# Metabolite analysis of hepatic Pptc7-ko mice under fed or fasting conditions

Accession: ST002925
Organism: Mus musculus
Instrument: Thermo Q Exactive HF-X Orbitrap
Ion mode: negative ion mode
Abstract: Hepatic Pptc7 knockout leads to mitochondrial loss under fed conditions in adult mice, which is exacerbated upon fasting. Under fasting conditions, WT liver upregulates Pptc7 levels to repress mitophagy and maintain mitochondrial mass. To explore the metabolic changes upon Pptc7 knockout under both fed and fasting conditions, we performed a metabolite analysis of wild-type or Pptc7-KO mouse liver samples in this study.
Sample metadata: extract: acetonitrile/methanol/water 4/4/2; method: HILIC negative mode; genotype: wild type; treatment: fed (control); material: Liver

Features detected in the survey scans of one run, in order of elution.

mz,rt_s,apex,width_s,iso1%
140.9851,526,9.8e5,4,-
119.9459,526,1.0e6,3,-
103.0390,527,1.1e6,44,-
124.0064,528,3.5e6,5,-
141.0465,528,9.0e5,11,-
166.0172,528,5.6e5,3,-
184.0277,528,5.3e5,5,-
99.0077,529,1.1e6,2,-
119.9460,529,1.1e6,13,-
84.9501,530,1.1e6,17,-
116.0244,530,2.1e6,5,-
140.9070,530,1.3e6,3,-
85.0033,531,1.2e6,6,-
141.1233,531,1.0e6,3,-
230.0464,531,1.6e6,7,9
306.0334,531,5.7e5,5,-
148.9056,532,8.0e5,3,-
202.0258,533,2.1e6,58,-
99.0077,533,1.1e6,10,-
226.0119,533,8.6e5,36,-
203.0225,534,2.6e6,59,7
94.9795,534,2.5e6,74,-
272.0620,534,9.6e5,12,8
241.0925,534,6.4e5,12,-
85.0033,534,1.1e6,13,-
537.2056,534,5.5e5,3,-
80.9641,535,7.5e5,3,-
184.0277,535,5.7e5,5,-
79.9563,536,1.8e6,2,-
124.0063,536,1.5e6,2,-
111.9461,536,5.9e5,3,-
148.9055,537,6.5e5,5,-
365.0312,537,5.0e5,34,31
283.0284,538,2.4e6,47,17
116.0244,538,1.9e6,23,-
374.9919,538,1.3e6,48,-
381.0090,538,1.2e6,33,13
139.9837,540,3.9e6,5,-
299.0059,541,4.7e6,40,10
124.0063,541,2.4e6,2,-
